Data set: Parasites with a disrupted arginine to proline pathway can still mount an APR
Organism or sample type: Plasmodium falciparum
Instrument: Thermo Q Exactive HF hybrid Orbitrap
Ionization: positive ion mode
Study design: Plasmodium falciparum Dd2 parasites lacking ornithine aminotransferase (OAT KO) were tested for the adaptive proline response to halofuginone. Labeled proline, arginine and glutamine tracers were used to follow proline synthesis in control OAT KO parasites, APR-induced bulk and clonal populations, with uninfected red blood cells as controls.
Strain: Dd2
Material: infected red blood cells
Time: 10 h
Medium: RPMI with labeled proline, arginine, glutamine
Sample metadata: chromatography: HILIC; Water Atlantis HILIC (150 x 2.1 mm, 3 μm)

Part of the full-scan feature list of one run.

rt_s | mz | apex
34 | 100.112 | 9.7e5
35 | 158.027 | 1.6e6
35 | 103.131 | 2.6e6
35 | 146.154 | 5.5e5
36 | 118.123 | 1.4e6
36 | 173.201 | 6.8e5
36 | 195.088 | 7.5e5
37 | 118.065 | 6.3e5
37 | 103.131 | 2.1e6
37 | 118.123 | 1.3e6
37 | 128.143 | 1.1e6
37 | 100.112 | 8.2e5
38 | 158.027 | 1.5e6
38 | 216.085 | 8.6e5
38 | 141.000 | 5.1e5
39 | 199.189 | 6.7e5
39 | 128.143 | 9.6e5
39 | 100.076 | 3.4e6
40 | 197.173 | 4.3e5
40 | 195.088 | 7.9e5
41 | 100.076 | 3.7e6
41 | 100.112 | 7.1e5
42 | 118.065 | 6.0e5
42 | 141.000 | 5.2e5
42 | 145.170 | 4.9e5
43 | 196.170 | 3.9e6
43 | 75.100 | 1.2e6
43 | 194.154 | 4.5e5
44 | 141.000 | 4.2e5
44 | 100.076 | 3.5e6
44 | 118.123 | 1.1e6
44 | 100.112 | 6.6e5
44 | 145.170 | 5.2e5
44 | 125.090 | 5.1e5
44 | 163.133 | 4.7e5
45 | 103.131 | 1.6e6
45 | 171.185 | 5.4e5
46 | 141.000 | 4.7e5
47 | 100.076 | 3.2e6
48 | 118.123 | 1.0e6
48 | 195.088 | 8.8e5
48 | 199.189 | 6.7e5
48 | 171.149 | 4.0e5
48 | 158.027 | 9.9e5
49 | 141.000 | 4.3e5
49 | 158.027 | 1.1e6
49 | 100.112 | 5.8e5
50 | 75.100 | 8.8e5
50 | 75.100 | 7.6e5
51 | 197.173 | 4.8e5
51 | 141.000 | 4.3e5
51 | 171.149 | 4.1e5
51 | 171.185 | 4.9e5
52 | 100.076 | 3.4e6
52 | 103.131 | 1.2e6
53 | 118.123 | 8.1e5
53 | 171.185 | 4.5e5
53 | 197.173 | 4.8e5
53 | 125.091 | 5.6e5
53 | 141.000 | 4.2e5
53 | 100.076 | 3.1e6
53 | 75.100 | 5.9e5
54 | 144.982 | 7.1e5
54 | 199.189 | 6.6e5
54 | 158.027 | 1.3e6
54 | 141.000 | 4.9e5
54 | 171.185 | 4.3e5
55 | 141.000 | 4.1e5
56 | 171.149 | 4.1e5
57 | 125.090 | 7.2e5
57 | 141.000 | 5.4e5
58 | 128.143 | 5.1e5
58 | 141.000 | 4.8e5
58 | 118.123 | 6.6e5
58 | 125.090 | 7.8e5
59 | 100.076 | 3.6e6
59 | 158.027 | 1.2e6
59 | 216.085 | 7.8e5
59 | 141.000 | 4.7e5
60 | 125.091 | 7.5e5
60 | 100.076 | 3.6e6
60 | 201.232 | 1.2e6
60 | 186.222 | 1.1e6
60 | 196.170 | 3.9e6
60 | 118.123 | 6.4e5
60 | 128.143 | 5.4e5
60 | 100.112 | 4.8e5
61 | 171.185 | 5.2e5
61 | 158.027 | 1.0e6
62 | 128.143 | 5.1e5
62 | 100.076 | 3.4e6
63 | 100.076 | 3.6e6
63 | 100.076 | 3.7e6
64 | 118.065 | 5.6e5
64 | 141.000 | 4.1e5
65 | 158.027 | 1.2e6
65 | 141.000 | 4.4e5
66 | 128.143 | 5.9e5
66 | 199.188 | 7.0e5
66 | 197.173 | 5.1e5
67 | 216.085 | 7.3e5
67 | 171.149 | 4.4e5
67 | 201.232 | 1.1e6
67 | 250.987 | 2.1e6
68 | 100.076 | 3.6e6
68 | 201.232 | 1.3e6
68 | 186.222 | 1.1e6
68 | 118.065 | 5.5e5
68 | 75.100 | 4.2e5
69 | 269.034 | 5.7e5
69 | 171.185 | 4.9e5
69 | 250.987 | 2.4e6
69 | 272.969 | 8.0e5
69 | 341.103 | 4.0e5
70 | 216.085 | 9.0e5
70 | 141.000 | 5.3e5
71 | 194.154 | 4.7e5
71 | 100.076 | 3.8e6
71 | 265.003 | 7.9e5
71 | 197.173 | 5.8e5
71 | 171.149 | 4.4e5
71 | 171.185 | 4.9e5
72 | 100.076 | 3.5e6
73 | 196.170 | 4.1e6
73 | 355.063 | 3.6e6
73 | 103.131 | 5.6e5
73 | 128.143 | 5.3e5
73 | 171.149 | 4.5e5
73 | 118.065 | 5.9e5
73 | 158.027 | 1.3e6
74 | 196.170 | 4.2e6
74 | 100.076 | 4.0e6
74 | 125.090 | 1.2e6
74 | 103.131 | 6.2e5
75 | 141.000 | 4.2e5
75 | 171.185 | 4.2e5
75 | 153.077 | 4.0e5
75 | 100.076 | 3.7e6
76 | 265.003 | 6.1e5
76 | 118.065 | 5.6e5
76 | 199.189 | 6.1e5
77 | 128.143 | 4.8e5
77 | 201.232 | 1.0e6
77 | 100.076 | 3.7e6
77 | 250.987 | 1.9e6
79 | 158.027 | 1.2e6
79 | 153.077 | 4.6e5
81 | 100.076 | 3.4e6
81 | 74.096 | 3.3e6
81 | 118.065 | 5.8e5
81 | 141.000 | 4.4e5
81 | 197.173 | 6.1e5
81 | 194.154 | 5.0e5
81 | 103.131 | 4.1e5
82 | 144.982 | 6.9e5
82 | 186.222 | 1.2e6
82 | 118.065 | 5.8e5
83 | 125.090 | 1.4e6
83 | 153.077 | 4.6e5
83 | 194.154 | 5.2e5
83 | 171.149 | 4.7e5
84 | 74.096 | 2.7e6
84 | 158.027 | 1.2e6
84 | 265.003 | 3.0e6
85 | 195.088 | 1.4e6
86 | 153.077 | 4.3e5
86 | 74.096 | 2.4e6
86 | 141.000 | 4.4e5
86 | 100.075 | 3.9e6
86 | 74.096 | 2.4e6
86 | 201.232 | 5.8e5
87 | 153.077 | 4.7e5
87 | 141.000 | 4.4e5
87 | 100.075 | 4.1e6
87 | 158.027 | 1.1e6
87 | 118.065 | 5.8e5
88 | 125.090 | 1.5e6
88 | 118.065 | 5.4e5
88 | 141.000 | 4.4e5
88 | 74.096 | 2.0e6
88 | 158.027 | 1.1e6
89 | 158.027 | 1.1e6
89 | 216.085 | 7.3e5
90 | 74.096 | 1.9e6
90 | 250.987 | 1.7e6
90 | 100.075 | 4.0e6
90 | 102.128 | 3.3e6
90 | 197.173 | 5.1e5
90 | 250.987 | 1.6e6
91 | 100.076 | 4.1e6
91 | 74.096 | 1.7e6
92 | 141.000 | 4.6e5
92 | 102.128 | 3.1e6
92 | 118.065 | 5.9e5
92 | 194.154 | 5.2e5
92 | 153.077 | 4.8e5
92 | 171.149 | 4.7e5
93 | 100.076 | 4.0e6
93 | 102.128 | 2.7e6
93 | 216.085 | 7.8e5
94 | 197.173 | 6.0e5
94 | 171.149 | 4.7e5
94 | 100.076 | 3.5e6
94 | 74.096 | 1.3e6
95 | 194.154 | 4.9e5
95 | 100.075 | 3.1e6
96 | 102.128 | 2.0e6
97 | 74.096 | 1.1e6
98 | 195.088 | 9.0e5
99 | 196.169 | 3.4e6
99 | 125.091 | 1.3e6
100 | 684.201 | 5.4e5
100 | 655.493 | 4.7e5
100 | 610.183 | 1.3e6
100 | 295.226 | 4.2e5
101 | 367.335 | 1.2e6
101 | 686.570 | 9.4e5
101 | 370.354 | 9.1e5
101 | 684.555 | 5.6e5
101 | 341.304 | 4.3e5
101 | 660.555 | 1.9e6
101 | 536.165 | 1.3e6
101 | 658.540 | 1.2e6
101 | 663.453 | 1.0e6
101 | 662.572 | 7.4e5
101 | 591.405 | 4.8e5
102 | 636.555 | 2.8e6
102 | 634.539 | 2.0e6
102 | 339.289 | 1.9e6
102 | 610.539 | 8.2e5
102 | 632.524 | 7.3e5
102 | 659.543 | 5.3e5
102 | 640.588 | 5.2e5
102 | 337.273 | 4.6e5
102 | 638.571 | 2.5e6
102 | 612.555 | 1.0e6
102 | 313.273 | 7.9e5
102 | 507.311 | 6.7e5
102 | 664.456 | 4.6e5
102 | 196.170 | 3.7e6
102 | 125.090 | 1.3e6
103 | 656.524 | 4.1e5
103 | 149.023 | 2.1e6
103 | 102.128 | 1.4e6
103 | 118.065 | 6.9e5
104 | 395.305 | 4.6e5
104 | 655.334 | 2.6e6
105 | 493.296 | 2.9e6
105 | 465.264 | 2.1e6
105 | 501.322 | 1.3e6
105 | 115.831 | 1.2e6
105 | 172.115 | 1.1e6
105 | 447.346 | 9.9e5
105 | 115.832 | 9.7e5
105 | 487.306 | 8.7e5
105 | 336.325 | 8.1e5
105 | 409.183 | 6.6e5
105 | 682.361 | 6.0e5
105 | 473.290 | 4.7e5
105 | 637.304 | 4.0e6
105 | 149.023 | 2.8e6
105 | 251.081 | 2.2e6
105 | 366.278 | 1.1e6
105 | 480.329 | 6.1e5
105 | 363.252 | 6.0e5
105 | 459.275 | 5.6e5
105 | 380.294 | 4.6e5
105 | 419.315 | 4.2e5
105 | 403.304 | 4.5e5
105 | 74.096 | 7.8e5
106 | 383.330 | 2.6e6
106 | 479.326 | 1.6e6
106 | 461.316 | 1.5e6
106 | 171.138 | 1.1e6
106 | 105.319 | 1.1e6
106 | 419.269 | 1.1e6
106 | 477.311 | 6.2e5
107 | 382.273 | 5.7e5
107 | 352.190 | 1.7e6
108 | 163.075 | 1.1e6
108 | 366.220 | 6.6e5
108 | 528.425 | 5.2e5
108 | 283.262 | 4.0e5
108 | 251.046 | 5.3e5
108 | 172.115 | 1.6e6
108 | 367.201 | 7.3e5
108 | 279.158 | 6.7e5
108 | 91.304 | 6.5e5
108 | 252.089 | 6.3e5
108 | 91.305 | 4.9e5
108 | 425.304 | 4.5e5
108 | 378.229 | 3.9e6
108 | 350.198 | 7.5e5
108 | 713.654 | 5.2e5
109 | 343.153 | 5.2e5
109 | 321.166 | 4.3e5
109 | 363.206 | 1.0e6
109 | 100.075 | 3.2e6
109 | 531.407 | 1.8e6
109 | 211.123 | 5.9e5
109 | 269.247 | 5.6e5
109 | 255.231 | 5.5e5
109 | 240.149 | 4.1e5
109 | 116.053 | 4.4e5
110 | 196.170 | 3.6e6
110 | 322.167 | 3.1e6
110 | 512.300 | 1.6e6
110 | 546.285 | 1.0e6
110 | 149.060 | 6.1e5
110 | 478.315 | 5.1e5
110 | 325.236 | 4.3e5
110 | 241.216 | 4.0e5
110 | 447.382 | 1.7e6
110 | 212.118 | 5.8e5
110 | 683.607 | 5.5e5
110 | 158.027 | 1.3e6
110 | 226.134 | 9.9e5
110 | 395.186 | 4.3e5
111 | 438.227 | 5.9e5
111 | 367.154 | 5.8e5
111 | 657.592 | 2.8e6
111 | 421.316 | 2.5e6
111 | 339.289 | 2.3e6
111 | 638.571 | 2.0e6
111 | 250.987 | 1.9e6
111 | 381.170 | 1.4e6
111 | 612.555 | 1.4e6
111 | 636.555 | 1.3e6
111 | 223.988 | 1.3e6
111 | 313.273 | 1.0e6
111 | 707.604 | 9.0e5
111 | 634.539 | 7.8e5
111 | 610.539 | 7.7e5
111 | 640.588 | 5.8e5
111 | 321.159 | 5.4e5
111 | 730.681 | 5.3e5
111 | 341.304 | 5.3e5
111 | 379.201 | 5.1e5
111 | 398.241 | 4.6e5
111 | 270.279 | 8.5e5
113 | 267.112 | 1.4e6
113 | 376.259 | 3.5e6
113 | 157.049 | 4.7e5
113 | 227.200 | 4.1e5
113 | 277.128 | 1.8e6
113 | 699.602 | 6.1e5
113 | 729.649 | 5.6e5
113 | 203.091 | 5.5e5
113 | 449.148 | 4.1e5
114 | 723.600 | 8.3e5
115 | 267.112 | 3.9e6
115 | 252.232 | 4.8e5
116 | 630.617 | 2.8e6
116 | 267.171 | 2.8e6
116 | 253.097 | 1.7e6
116 | 262.252 | 1.6e6
116 | 628.601 | 1.4e6
116 | 77.956 | 1.2e6
116 | 650.644 | 1.0e6
116 | 384.180 | 8.3e5
116 | 156.138 | 7.9e5
116 | 98.984 | 7.7e5
116 | 268.116 | 7.4e5
116 | 77.957 | 7.2e5
116 | 174.149 | 5.9e5
116 | 746.676 | 5.7e5
116 | 78.068 | 5.6e5
116 | 270.242 | 5.2e5
116 | 266.104 | 5.1e5
116 | 211.109 | 5.0e5
116 | 646.612 | 3.8e6
116 | 622.612 | 1.0e6
116 | 432.191 | 4.7e5
116 | 178.086 | 4.6e5
116 | 602.587 | 4.1e5
116 | 620.597 | 9.8e5
117 | 214.216 | 8.1e5
117 | 119.086 | 9.3e5
117 | 594.582 | 4.0e5
117 | 641.259 | 1.0e6
117 | 115.075 | 7.5e5
117 | 611.249 | 5.4e5
117 | 566.550 | 1.1e6
117 | 568.566 | 8.9e5
117 | 401.341 | 8.3e5
117 | 123.081 | 6.2e5
117 | 508.207 | 4.1e5
118 | 493.217 | 5.9e5
118 | 354.284 | 4.1e5
118 | 135.080 | 1.4e6
119 | 538.519 | 2.9e6
119 | 520.508 | 1.8e6
119 | 107.085 | 1.2e6
119 | 540.535 | 5.3e5
119 | 158.027 | 1.6e6
119 | 107.085 | 2.0e6
119 | 91.054 | 1.8e6
119 | 103.802 | 1.5e6
119 | 133.065 | 1.1e6
119 | 398.203 | 7.5e5
